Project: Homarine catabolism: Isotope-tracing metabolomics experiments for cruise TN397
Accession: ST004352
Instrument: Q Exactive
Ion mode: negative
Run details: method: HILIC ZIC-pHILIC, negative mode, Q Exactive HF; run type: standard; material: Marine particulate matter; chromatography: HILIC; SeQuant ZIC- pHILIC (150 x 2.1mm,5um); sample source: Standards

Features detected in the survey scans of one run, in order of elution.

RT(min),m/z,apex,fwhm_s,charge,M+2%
24.00,235.0838,5.3e4,17,-,-
24.00,203.0934,5.2e4,22,-,-
24.02,124.0142,1.3e5,12,-,-
24.02,61.9883,1.3e5,8,-,-
24.02,106.0161,9.0e4,23,-,-
24.02,90.0185,6.7e4,23,-,-
24.02,148.0619,6.1e4,5,-,-
24.02,207.9531,4.4e4,14,-,-
24.02,246.0998,4.4e4,5,-,-
24.02,175.0254,4.1e4,4,-,-
24.03,133.0398,3.2e5,68,-,-
24.03,98.0430,8.0e4,26,-,-
24.03,174.0303,6.1e4,49,-,-
24.03,135.9818,5.8e4,7,-,-
24.03,151.0698,4.9e4,7,-,-
24.03,244.0843,4.4e4,20,-,-
24.03,185.0825,4.4e4,12,-,-
24.05,119.0605,5.8e4,20,-,-
24.05,199.1703,5.2e4,6,-,-
24.05,122.0713,5.1e4,9,-,-
24.05,208.9498,4.9e4,10,-,-
24.08,87.0076,4.7e5,43,-,-
24.08,147.0191,5.9e4,10,-,-
24.08,110.0370,5.7e4,18,-,-
24.08,179.0457,4.9e4,15,-,-
24.08,126.0551,4.9e4,6,-,-
24.09,168.0772,1.1e5,21,-,-
24.09,108.0212,6.1e4,10,-,-
24.09,151.0141,6.1e4,38,-,-
24.11,188.0462,6.9e4,54,-,-
24.11,109.0226,6.8e4,58,-,-
24.13,94.9937,7.2e4,26,-,-
24.13,153.0411,6.9e4,25,-,-
24.13,99.0440,6.0e4,51,-,-
24.13,157.0115,5.7e4,18,-,-
24.14,116.0244,3.6e5,85,-,-
24.14,132.0194,1.7e5,79,-,-
24.14,123.0302,1.6e5,48,-,-
24.14,77.0134,1.0e5,38,-,-
24.14,106.0160,1.0e5,13,-,-
24.14,204.0888,7.0e4,40,-,-
24.14,84.0444,6.9e4,67,-,-
24.14,131.9905,6.9e4,42,-,-
24.14,80.9157,6.4e4,29,-,-
24.14,163.0255,5.7e4,27,-,-
24.14,81.0083,5.6e4,8,-,-
24.14,228.0698,5.6e4,17,-,-
24.16,89.0134,2.9e5,40,-,-
24.16,96.0193,1.8e5,65,-,-
24.16,117.0033,6.2e4,26,-,-
24.16,78.0212,6.1e4,29,-,-
24.19,130.0500,6.3e4,18,-,-
24.19,98.9657,5.6e4,9,-,-
24.19,226.9322,4.7e4,5,-,-
24.20,146.0545,5.0e4,4,-,-
24.22,104.0243,2.2e5,60,-,-
24.22,104.0342,5.9e4,61,-,-
24.23,78.9911,1.2e5,7,-,-
24.23,159.0305,1.2e5,88,-,-
24.23,164.0570,6.2e4,5,-,-
24.23,145.0399,5.2e4,27,-,-
24.23,141.0491,4.5e4,8,-,-
24.25,135.0191,3.0e5,71,-,-
24.25,139.0140,1.8e5,66,-,-
24.25,165.0410,1.8e5,56,-,-
24.25,232.0840,9.4e4,18,-,-
24.25,176.0823,7.7e4,4,-,-
24.25,165.0492,7.4e4,29,-,-
24.25,82.0161,6.5e4,68,-,-
24.25,107.0114,6.0e4,25,-,-
24.25,195.0883,4.3e4,6,-,-
24.26,110.0430,2.9e5,74,-,-
24.26,61.0271,1.2e5,41,-,-
24.26,115.0291,9.3e4,6,-,-
24.26,117.0448,8.8e4,54,-,-
24.26,148.0144,6.3e4,14,-,-
24.26,111.0077,6.2e4,6,-,-
24.26,179.0457,5.3e4,7,-,-
24.26,124.9982,4.8e4,9,-,-
24.26,250.0949,4.5e4,6,-,-
24.28,93.0276,1.1e5,60,-,-
24.28,199.0621,8.2e4,53,-,-
24.28,206.0569,6.7e4,54,-,-
24.28,144.9910,5.7e4,10,-,-
24.28,178.0729,5.3e4,17,-,-
24.29,94.0036,4.6e5,84,-,-
24.29,120.0193,3.9e5,85,-,-
24.29,138.0664,3.0e5,103,-,-
24.29,88.0029,2.4e5,63,-,-
24.29,115.0503,1.7e5,69,-,-
24.29,139.0616,7.5e4,34,-,-
24.29,183.0517,6.7e4,7,-,-
24.29,178.0253,6.6e4,30,-,-
24.29,235.0835,6.0e4,23,-,-
24.29,81.0083,5.2e4,9,-,-
24.31,94.0287,5.5e5,71,-,-
24.31,150.0301,5.3e5,72,-,-
24.31,149.0461,4.4e5,88,-,-
24.31,141.0297,3.3e5,38,-,-
24.31,85.0396,2.5e5,68,-,-
24.31,143.0454,2.3e5,64,-,-
24.31,129.0911,2.0e5,24,-,-
24.31,88.0393,9.8e4,67,-,-
24.31,218.0681,8.9e4,17,-,-
24.31,228.0889,7.1e4,60,-,-
24.31,165.0663,5.2e4,46,-,-
24.31,204.0524,5.0e4,11,-,-
24.32,84.0192,5.5e5,86,-,-
24.32,76.9902,5.1e5,46,-,-
24.32,127.0503,4.8e5,73,-,-
24.32,97.0033,4.1e5,71,-,-
24.32,112.9846,4.0e5,45,-,-
24.32,102.0186,3.5e5,64,-,-
24.32,115.0139,3.0e5,57,-,-
24.32,153.0298,2.5e5,71,-,-
24.32,83.9930,1.9e5,69,-,-
24.32,142.0613,9.8e4,41,-,-
24.32,132.0294,9.6e4,6,-,-
24.32,90.0185,9.4e4,18,-,-
24.32,230.0683,7.9e4,14,-,-
24.32,174.0415,7.6e4,21,-,-
24.32,248.0791,7.6e4,11,-,-
24.32,61.0089,7.5e4,54,-,-
24.32,213.0734,7.0e4,16,-,-
24.32,210.0518,6.8e4,7,-,-
24.32,127.0391,6.8e4,22,-,-
24.32,169.0248,5.9e4,29,-,-
24.32,203.0935,5.6e4,18,-,-
24.32,219.0522,5.5e4,11,-,-
24.32,71.0239,5.5e4,8,-,-
24.32,162.0415,5.1e4,8,-,-
24.32,201.0415,4.9e4,9,-,-
24.34,61.0011,4.6e5,14,-,-
24.34,192.9720,8.5e4,14,-,-
24.34,198.0517,7.6e4,28,-,-
24.34,151.0253,7.4e4,61,-,-
24.34,112.0268,7.0e4,52,-,-
24.34,157.0247,6.4e4,33,-,-
24.36,197.0677,6.2e4,23,-,-
24.37,108.0386,7.3e4,29,-,-
24.37,220.0838,7.3e4,45,-,-
24.39,153.0491,6.7e4,59,-,-
24.39,117.9277,5.2e4,20,-,-
24.39,118.0135,4.8e4,15,-,-
24.40,168.0408,2.2e5,80,-,-
24.40,102.0549,1.3e5,63,-,-
24.40,171.0405,7.6e4,35,-,-
24.40,93.0195,7.4e4,29,-,-
24.40,146.0544,6.9e4,9,-,-
24.40,97.0113,6.5e4,17,-,-
24.40,75.0270,6.4e4,18,-,-
24.40,142.0501,5.7e4,10,-,-
24.40,233.0680,5.4e4,21,-,-
24.42,106.0161,9.2e4,20,-,-
24.42,159.0404,7.5e4,32,-,-
24.43,128.0092,6.7e4,22,-,-
24.43,179.0456,6.6e4,9,-,-
24.43,124.0031,5.9e4,23,-,-
24.43,130.0500,5.3e4,12,-,-
24.43,94.9936,5.1e4,13,-,-
24.43,195.0883,4.5e4,6,-,-
24.45,61.0006,5.1e5,59,-,-
24.45,122.0238,1.5e5,46,-,-
24.45,135.9442,6.1e4,10,-,-
24.46,73.0283,3.2e5,33,-,-
24.46,119.0605,7.6e4,17,-,-
24.46,107.0371,7.1e4,21,-,-
24.49,126.0662,9.7e4,9,-,-
24.49,82.9599,7.5e4,36,-,-
24.49,120.0275,5.6e4,32,-,-
24.51,84.0273,2.9e5,62,-,-
24.51,63.9613,1.7e5,20,-,-
24.51,157.0611,7.2e4,7,-,-
24.51,215.0572,4.4e4,7,-,-
24.52,90.0185,8.8e4,14,-,-
24.54,111.9880,9.0e4,57,-,-
24.54,91.0389,7.5e4,26,-,-
24.56,61.0361,9.3e4,24,-,-
24.57,80.9157,6.6e4,27,-,-
24.57,114.0550,5.9e4,57,-,-
24.59,144.9910,5.2e4,14,-,-
24.59,117.0546,4.3e4,8,-,-
24.60,61.9982,9.6e4,15,-,-
24.62,222.9297,4.8e4,8,-,-
24.65,106.0159,9.1e4,5,-,-
24.65,176.0824,5.6e4,7,-,-
24.65,198.0782,4.9e4,14,-,-
24.65,111.0382,4.5e4,9,-,-
24.66,164.9387,8.2e4,28,-,-
24.66,161.0350,5.8e4,15,-,-
24.66,110.0370,5.5e4,6,-,-
24.66,84.9896,4.5e4,14,-,-
24.66,131.0242,4.2e4,18,-,-
24.68,123.0554,5.1e5,134,-,-
24.68,61.0168,1.1e5,8,-,-
24.68,103.0026,9.4e4,33,-,-
24.68,148.0144,7.5e4,31,-,-
24.68,208.0726,7.5e4,62,-,-
24.68,157.0113,5.9e4,20,-,-
24.70,127.0140,2.4e5,71,-,-
24.70,169.0612,9.5e4,70,-,-
24.70,118.0134,6.2e4,8,-,-
24.70,174.0416,6.1e4,22,-,-
24.70,185.0565,4.8e4,12,-,-
24.71,111.0078,6.2e4,8,-,-
24.71,181.0613,5.4e4,15,-,-
24.71,122.0713,4.3e4,7,-,-
24.71,151.0699,4.3e4,5,-,-
24.73,106.0162,1.1e5,10,-,-
24.73,61.0269,8.6e4,10,-,-
24.73,156.9424,6.7e4,14,-,-
24.73,226.9316,6.1e4,16,-,-
24.74,61.0088,7.8e4,17,-,-
24.74,98.9657,6.6e4,25,-,-
24.76,192.9720,6.9e4,24,-,-
24.76,157.0862,4.7e4,7,-,-
24.77,124.0223,5.4e4,7,-,-
24.77,164.0652,5.2e4,12,-,-
24.79,165.0663,5.8e4,19,-,-
24.79,78.9177,5.4e4,9,-,-
24.80,115.0139,2.6e5,17,-,-
24.80,89.0134,2.5e5,9,-,-
24.80,92.0324,1.6e5,74,-,-
24.80,131.0454,7.8e4,18,-,-
24.80,151.0141,7.7e4,6,-,-
24.80,117.0448,7.6e4,11,-,-
24.80,159.0403,5.8e4,8,-,-
24.80,215.0573,5.5e4,12,-,-
24.80,179.0457,5.3e4,12,-,-
24.80,81.0083,4.6e4,11,-,-
24.82,124.0143,1.8e5,26,-,-
24.82,124.0394,1.1e5,25,-,-
24.82,139.0616,6.3e4,27,-,-
24.82,174.0303,5.7e4,16,-,-
24.82,82.0481,5.0e4,10,-,-
24.83,61.0014,3.0e5,6,-,-
24.83,174.0778,8.0e4,9,-,-
24.83,165.0492,5.3e4,15,-,-
24.85,115.0026,4.5e4,8,-,-
24.87,117.0181,1.9e5,84,-,-
24.88,123.0302,1.3e5,9,-,-
24.88,84.0444,6.2e4,13,-,-
24.90,110.0237,5.1e5,71,-,-
24.90,139.0504,4.9e5,85,-,-
24.90,98.0349,3.9e5,85,-,-
24.90,129.0296,3.4e5,71,-,-
24.90,130.0136,1.3e5,8,-,-
24.90,228.0889,6.3e4,17,-,-
24.90,219.0523,6.3e4,9,-,-
24.91,155.0454,2.7e5,71,-,-
24.91,112.0030,2.6e5,63,-,-
24.91,144.0293,1.2e5,7,-,-
24.93,141.0297,3.6e5,33,-,-
24.93,198.0518,7.1e4,32,-,-
24.93,126.0663,6.8e4,18,-,-
24.93,175.0255,4.9e4,6,-,-
24.93,162.0413,4.3e4,14,-,-
24.94,197.0677,5.6e4,6,-,-
